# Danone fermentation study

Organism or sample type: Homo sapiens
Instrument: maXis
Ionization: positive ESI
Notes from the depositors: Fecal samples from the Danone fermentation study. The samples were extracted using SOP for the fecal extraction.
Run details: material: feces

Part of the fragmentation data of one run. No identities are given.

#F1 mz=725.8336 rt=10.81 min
81.030 3
87.042 5
99.078 2
117.091 3
157.122 2
175.135 4
186.124 3
233.176 2
286.866 2
325.226 2
409.269 3
438.292 2
447.297 3
467.303 2
525.342 2
685.436 10
686.441 8
687.434 2
706.498 2
706.815 2
718.512 2
718.836 2
722.517 3
723.165 5
723.505 10
723.841 9
724.178 10
725.833 100

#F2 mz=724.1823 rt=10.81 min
81.029 18
87.043 34
99.078 14
117.090 20
175.131 18
186.122 18
233.176 23
247.828 16
267.179 22
371.242 15
389.251 16
409.262 14
429.283 17
438.287 20
447.293 19
505.339 25
525.341 16
563.380 29
621.431 28
685.439 100
686.445 24
706.151 19
721.508 24
724.180 60

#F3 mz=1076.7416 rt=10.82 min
87.041 3
117.089 8
203.117 3
233.175 3
313.197 3
337.120 4
417.257 3
447.289 3
515.596 2
621.423 2
795.545 4
879.602 3
924.574 2
969.673 3
1030.210 2
1048.231 2
1052.702 3
1053.121 2
1053.236 3
1054.271 2
1073.247 6
1073.345 3
1073.689 2
1073.767 8
1074.265 11
1074.776 15
1075.051 2
1076.744 100

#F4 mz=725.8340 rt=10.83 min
87.042 2
99.079 3
117.090 3
175.131 3
215.147 3
244.165 2
267.176 3
305.871 3
306.205 2
325.222 3
331.223 2
389.248 2
438.286 2
447.296 2
467.310 2
563.375 2
621.417 3
685.438 9
686.440 4
706.160 2
706.490 2
718.177 2
718.834 2
723.168 4
723.496 4
723.842 9
724.179 10
725.833 100

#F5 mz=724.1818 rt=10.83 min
87.042 40
117.089 40
175.134 28
186.123 16
215.149 26
233.173 25
247.829 18
258.166 16
305.871 24
331.209 16
389.254 34
409.271 28
447.298 25
467.812 16
496.331 16
505.332 30
641.442 19
679.463 29
680.468 18
685.438 100
686.444 59
721.505 24
721.583 19
722.524 18
724.181 51

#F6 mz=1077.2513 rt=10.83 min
87.044 3
157.098 2
261.168 2
429.271 2
505.334 2
563.402 2
631.428 2
736.477 1
737.506 3
738.510 3
795.541 5
796.556 3
912.563 2
984.119 2
1024.167 2
1052.735 3
1053.222 2
1069.306 2
1072.810 2
1073.241 4
1073.756 5
1074.246 8
1074.288 10
1074.761 8
1075.266 7
1075.633 3
1075.721 41
1077.255 100

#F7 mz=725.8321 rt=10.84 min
87.043 4
99.078 2
101.094 2
117.088 2
175.133 3
186.126 3
233.173 3
267.176 2
305.873 2
306.207 2
313.202 2
409.271 2
438.287 2
467.312 2
496.329 2
525.349 2
621.419 2
679.461 2
685.444 8
686.441 5
718.167 2
718.505 2
722.516 2
723.167 4
723.512 4
723.842 8
724.180 11
725.833 100

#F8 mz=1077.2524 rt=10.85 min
81.028 3
226.949 2
313.201 2
343.210 2
505.323 2
506.352 2
622.417 3
679.459 3
737.495 2
795.518 2
911.638 4
912.622 2
969.666 2
980.684 2
995.657 2
1047.736 2
1052.721 2
1054.229 2
1070.206 2
1073.211 3
1073.261 4
1073.743 8
1074.277 17
1074.775 9
1075.067 3
1075.276 11
1075.730 38
1077.255 100

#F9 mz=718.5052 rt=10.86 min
81.029 26
99.079 26
101.097 25
115.075 37
117.090 100
175.132 44
186.121 25
247.830 37
305.873 22
306.209 20
331.214 26
371.241 25
380.243 26
389.257 57
409.261 30
438.296 41
447.291 54
467.308 49
496.331 32
525.359 46
554.375 47
563.376 40
679.462 32
680.461 26
691.479 21
715.473 35
715.820 40
716.150 24

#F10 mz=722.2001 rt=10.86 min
81.029 45
87.040 46
99.079 36
115.075 32
117.091 80
157.120 34
175.132 46
186.122 42
233.176 49
247.829 37
267.179 44
273.191 38
305.872 45
306.205 35
389.252 57
409.269 47
438.291 75
447.294 50
496.330 66
496.828 36
505.338 42
525.356 47
554.368 34
563.376 34
621.420 34
679.468 50
685.435 100
719.493 52

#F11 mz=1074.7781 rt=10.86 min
87.045 22
175.132 16
201.134 15
215.149 21
234.161 14
280.171 15
313.189 16
467.200 15
563.384 19
564.367 18
621.419 31
622.416 14
632.911 13
655.430 14
679.472 30
680.466 16
737.501 27
795.547 23
853.580 22
854.589 32
878.968 16
911.645 27
1039.450 15
1053.205 18
1053.736 22
1072.290 16
1073.218 32
1074.786 100

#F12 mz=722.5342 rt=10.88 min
81.029 45
87.042 52
99.080 96
117.090 86
175.129 51
186.124 79
233.172 67
267.177 79
305.870 72
325.218 65
351.226 63
363.912 66
389.255 84
409.268 67
438.295 73
438.790 48
447.295 79
467.307 63
496.327 76
505.334 73
525.351 59
563.374 50
583.402 45
621.423 93
679.461 75
685.439 100

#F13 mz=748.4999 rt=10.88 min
309.280 9
323.239 6
396.985 8
406.328 6
494.986 6
615.574 8
617.596 6
621.378 6
701.467 8
725.146 10
725.496 100
725.579 6
725.830 81
726.115 8
726.169 55
726.324 6
726.499 51
726.850 8
744.484 13
744.832 23
745.110 8
745.183 49
745.522 14
745.756 8
745.844 9
746.520 6
746.606 6
748.499 25

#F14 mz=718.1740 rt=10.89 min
81.028 37
87.044 39
99.080 100
101.096 63
117.090 89
175.130 82
215.143 52
233.174 73
247.827 81
267.173 47
304.897 33
305.876 78
306.207 39
325.218 38
331.227 62
371.245 33
383.260 40
389.257 45
409.267 80
438.292 66
447.292 79
467.311 80
496.332 63
554.372 57
563.379 46
583.900 39
621.422 34
679.460 52

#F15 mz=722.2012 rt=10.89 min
87.042 53
99.078 45
117.090 100
157.121 41
175.132 56
186.124 74
215.147 39
233.178 53
247.833 65
267.176 45
273.187 46
305.872 54
325.218 73
380.249 45
389.256 71
409.265 50
409.780 51
438.285 56
438.796 38
447.301 52
467.311 68
496.331 67
505.333 64
525.349 64
563.382 55
621.422 41
679.458 50
685.442 91

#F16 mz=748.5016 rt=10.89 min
87.042 10
237.906 8
299.046 6
309.290 7
467.266 6
603.412 6
615.562 8
710.043 6
712.415 6
724.820 9
725.500 100
725.740 12
725.776 7
725.833 92
726.051 6
726.166 58
726.507 23
726.675 6
726.786 11
726.827 12
744.518 15
744.832 33
745.107 7
745.175 37
745.482 15
745.847 13
746.786 7

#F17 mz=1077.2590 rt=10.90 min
87.037 1
447.293 3
505.337 2
506.333 1
563.377 2
679.468 2
680.458 1
725.837 1
737.488 1
737.517 2
795.545 1
853.585 1
854.578 1
883.093 1
899.960 1
911.637 3
969.676 2
970.679 1
995.201 1
1072.810 1
1073.241 2
1074.281 10
1074.779 16
1075.283 7
1075.536 1
1075.633 1
1075.738 9
1077.257 100

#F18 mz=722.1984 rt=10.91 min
99.081 67
101.096 49
117.090 51
175.132 44
186.124 60
233.176 46
247.830 47
255.158 41
267.178 63
286.857 51
305.872 61
325.218 50
389.252 56
409.271 80
438.294 82
447.299 76
467.308 100
467.815 54
496.328 93
496.833 42
505.336 54
525.347 57
563.378 48
621.422 83
679.461 82
680.463 43
685.437 87
718.506 44

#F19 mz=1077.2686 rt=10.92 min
117.091 2
186.125 2
242.191 1
389.256 1
505.335 2
506.338 1
563.369 1
621.416 1
622.406 1
679.446 2
679.475 2
737.510 2
795.544 3
796.568 1
853.590 2
910.461 1
911.628 4
912.647 1
969.680 1
1028.696 1
1073.739 2
1073.785 1
1074.283 10
1074.776 11
1075.282 10
1075.659 2
1075.735 6
1077.256 100

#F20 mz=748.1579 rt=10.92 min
101.069 5
310.281 5
337.103 7
344.895 5
365.127 6
454.966 8
615.588 8
639.301 5
724.820 6
725.498 100
725.835 92
726.171 64
726.321 5
726.502 56
726.845 9
727.180 6
727.321 6
731.501 5
744.176 26
744.419 5
744.496 57
744.837 44
745.085 5
745.161 22
745.508 9
745.580 7
745.837 9
746.045 6

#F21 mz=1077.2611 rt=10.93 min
186.123 1
233.171 2
331.216 1
389.254 1
389.281 1
447.295 1
505.336 2
563.380 2
621.428 2
622.425 2
679.470 2
737.502 2
796.546 1
853.601 3
854.607 1
911.627 2
912.659 1
969.671 2
1073.251 1
1073.310 1
1073.756 2
1074.138 1
1074.272 14
1074.781 16
1074.939 1
1075.277 12
1075.753 7
1077.258 100

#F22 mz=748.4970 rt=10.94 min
157.101 3
162.013 4
289.004 5
337.101 4
365.134 8
426.330 4
571.400 4
615.580 10
725.137 5
725.500 77
725.673 5
725.834 100
726.169 52
726.499 32
726.836 13
736.792 3
744.165 9
744.504 19
744.683 4
744.773 6
744.833 29
745.082 4
745.170 26
745.427 6
745.506 14
745.594 3
745.729 4
746.185 4

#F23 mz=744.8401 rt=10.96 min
87.042 28
101.077 6
117.089 6
154.976 6
200.115 6
200.961 6
233.176 7
241.105 6
316.881 7
337.098 7
344.232 6
365.138 9
487.334 6
505.317 6
615.541 6
692.005 6
725.499 72
725.833 100
726.169 64
726.498 25
726.827 11
737.499 6
741.203 9
742.494 26
742.856 35
742.997 10
743.164 14
744.839 84

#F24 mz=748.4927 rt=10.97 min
158.960 6
215.147 4
360.744 4
369.219 6
615.579 14
658.263 5
724.675 5
725.499 100
725.716 7
725.833 100
725.914 6
726.055 6
726.166 69
726.503 50
726.838 17
733.520 5
743.902 5
744.163 7
744.341 5
744.400 5
744.499 53
744.840 76
745.169 67
745.510 25
745.826 6
746.115 6
746.507 6
746.881 5

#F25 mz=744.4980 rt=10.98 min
81.029 6
87.044 17
99.078 5
101.065 4
117.089 4
203.132 4
226.949 7
315.217 5
457.271 4
467.311 5
475.285 4
597.383 5
603.455 4
701.467 4
725.496 43
725.833 62
726.167 40
726.509 13
726.836 4
741.192 11
742.157 5
742.512 17
742.844 28
744.500 100

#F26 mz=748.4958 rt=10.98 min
175.127 4
226.954 5
295.022 4
505.344 4
563.350 7
615.581 7
616.590 6
725.341 5
725.390 5
725.503 70
725.754 4
725.831 100
726.085 6
726.170 73
726.496 29
726.835 21
727.159 5
744.159 5
744.501 40
744.840 69
745.177 53
745.413 4
745.510 24
745.820 5
746.169 7
746.534 5
746.861 6
748.506 12

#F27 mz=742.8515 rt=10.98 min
81.031 29
87.043 52
101.096 14
117.091 35
157.124 19
200.123 28
233.175 22
267.174 16
383.265 19
510.484 14
534.373 15
621.419 18
684.465 18
725.426 19
725.503 100
725.834 79
725.914 14
726.184 39
739.501 17
739.547 16
742.845 53

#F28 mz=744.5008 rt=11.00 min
81.029 5
87.044 16
99.079 5
175.138 4
229.145 5
258.165 10
319.210 4
403.258 5
495.324 4
615.583 5
626.038 4
653.487 6
700.429 4
725.499 56
725.833 67
725.902 4
726.167 46
726.495 12
726.829 4
737.501 8
737.875 5
741.502 5
741.685 4
741.882 5
741.980 6
742.508 25
742.846 22
744.501 100

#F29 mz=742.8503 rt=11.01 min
87.044 60
88.053 14
203.140 16
216.920 18
226.952 14
227.955 14
399.245 26
479.319 16
518.035 19
676.578 13
684.922 15
701.512 14
725.505 88
725.838 44
726.171 51
728.006 14
740.864 23
741.198 27
742.848 100

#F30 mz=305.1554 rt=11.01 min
80.945 3
82.944 4
91.054 8
182.120 2
212.238 5
232.104 3
236.994 4
238.010 2
238.955 5
261.132 2
303.139 7
303.181 3
305.159 100

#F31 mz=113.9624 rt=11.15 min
74.936 1
88.998 1
89.947 1
90.000 1
90.946 62
99.001 1
100.006 2
100.943 14
108.009 1
108.957 15
113.963 100

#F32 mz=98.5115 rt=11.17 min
77.997 4
80.972 8
82.995 7
86.005 9
87.003 100
88.002 5
90.946 14
95.011 8
96.008 46
97.007 28

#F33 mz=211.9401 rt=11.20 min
77.034 4
86.059 6
99.046 5
105.034 10
118.922 6
131.928 5
143.996 8
149.059 41
150.064 7
154.935 4
169.917 5
170.913 18
179.001 5
180.909 9
187.927 8
188.923 28
190.927 11
192.937 4
193.935 7
195.926 5
197.011 8
211.939 100

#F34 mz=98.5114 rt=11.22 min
74.955 5
80.970 8
86.073 7
87.003 100
87.046 5
88.952 6
90.944 7
95.010 21
95.975 6
96.007 82
96.097 9
97.009 32

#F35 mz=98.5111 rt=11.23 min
74.953 3
77.998 9
86.005 2
86.981 2
87.003 100
88.003 3
89.962 2
90.947 8
91.950 1
91.976 1
95.012 3
96.009 65
96.116 2
97.006 15

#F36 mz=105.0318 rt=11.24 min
77.039 12
95.048 12
97.010 6
105.033 100

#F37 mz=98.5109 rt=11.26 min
77.997 3
78.079 2
82.995 2
85.971 2
86.007 4
87.003 100
87.050 2
88.003 5
89.001 2
90.003 3
90.948 5
91.999 2
94.994 2
95.009 5
96.008 69
97.007 15

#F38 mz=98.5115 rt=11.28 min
77.995 4
87.003 100
90.092 6
90.946 3
95.974 4
96.008 35
97.007 8

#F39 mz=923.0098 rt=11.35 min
229.919 4
236.957 6
246.924 4
247.931 18
250.913 7
256.963 5
299.929 8
319.929 9
321.930 21
339.942 7
341.940 8
342.917 4
431.948 5
433.936 5
451.953 5
453.948 13
523.949 6
543.956 7
565.961 27
657.968 5
675.981 4
677.976 42
678.978 6
769.979 4
789.993 61
791.002 10
808.013 5
923.010 100

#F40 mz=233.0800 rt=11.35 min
105.009 9
105.033 30
106.038 6
118.926 8
157.042 6
182.916 6
186.929 7
188.923 12
191.050 9
191.928 7
193.928 18
197.008 12
208.863 10
208.935 11
209.062 19
210.932 16
210.956 8
211.942 35
213.925 7
215.019 7
217.105 8
221.080 17
228.904 8
229.952 8
230.904 8
233.078 100

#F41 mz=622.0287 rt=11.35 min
99.043 6
169.047 6
188.923 6
228.912 11
229.913 7
241.954 6
243.937 7
246.927 7
252.037 6
288.003 6
289.951 6
292.953 6
352.811 6
382.986 6
395.379 6
475.983 7
500.005 6
530.664 6
537.691 6
546.021 6
558.804 10
559.696 6
564.345 8
578.089 7
593.984 6
600.882 7
608.366 6
622.028 100

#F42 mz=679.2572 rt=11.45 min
105.027 8
163.075 8
164.076 7
257.061 9
337.106 30
338.117 9
339.117 11
343.153 7
360.252 8
365.136 100
366.142 39
373.048 8
423.253 9
430.823 8
480.730 12
496.733 9
520.689 8
524.730 7
540.374 11
571.222 7
571.819 8
597.264 8
603.669 7
609.707 7
620.238 12
639.814 8
648.737 11
654.690 14

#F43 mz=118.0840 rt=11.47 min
76.928 11
94.935 8
118.086 100

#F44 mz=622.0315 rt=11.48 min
105.034 10
150.973 5
247.968 7
267.946 4
287.950 7
290.933 4
291.742 4
306.873 7
331.955 5
337.096 5
386.802 7
393.959 10
395.961 10
403.230 8
407.344 4
413.988 8
421.723 5
422.272 4
442.708 5
445.724 5
512.450 5
540.000 9
558.115 9
575.627 6
591.675 4
594.712 9
603.626 5
622.031 100

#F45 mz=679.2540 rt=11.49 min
163.052 4
169.051 4
261.107 4
337.104 42
338.102 7
361.996 4
365.089 12
365.135 100
366.138 19
366.744 4
399.800 6
409.736 4
428.886 4
445.829 4
469.804 5
534.869 5
545.962 4
576.779 6
596.719 8
597.772 7
599.936 5
609.302 5
640.653 4
641.590 6
643.942 4
652.031 7
675.713 4
676.907 4

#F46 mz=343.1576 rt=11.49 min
105.031 48
149.053 2
162.855 3
162.897 3
163.042 3
163.074 100
164.076 16
170.911 3
190.989 2
214.939 2
232.830 2
247.880 3
264.993 3
273.867 2
276.891 2
283.017 4
303.954 2
305.846 2
310.378 3
314.193 3
314.862 3
317.372 2
319.885 3
320.883 2
322.393 3
340.775 1

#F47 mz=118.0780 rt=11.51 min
77.934 96
94.944 68
103.951 76
112.943 100

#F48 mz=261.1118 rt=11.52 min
139.073 7
151.112 6
169.914 8
184.895 7
185.081 8
218.112 13
222.939 13
237.948 8
238.897 7
248.950 7
249.040 9
255.017 7
256.945 7
258.017 7
258.919 5
261.110 100

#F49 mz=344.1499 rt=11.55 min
95.047 1
98.982 1
105.033 12
149.062 1
159.030 1
163.074 100
164.078 12
166.087 2
241.046 1
269.012 1
269.849 1
281.088 1
290.766 1
318.882 1
319.370 2
327.894 1

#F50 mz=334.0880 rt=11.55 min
89.056 1
105.034 10
106.035 2
117.093 1
120.059 2
149.059 100
150.061 14
169.102 2
174.973 2
226.894 1
233.088 1
250.874 1
267.891 1
268.893 3
289.008 1
293.897 2
294.830 2
298.360 1
317.161 2
317.885 1
330.842 5

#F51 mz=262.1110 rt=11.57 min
175.973 56
190.956 49
219.932 62
225.256 82
237.943 44
238.930 67
239.043 100
240.775 62
262.109 44
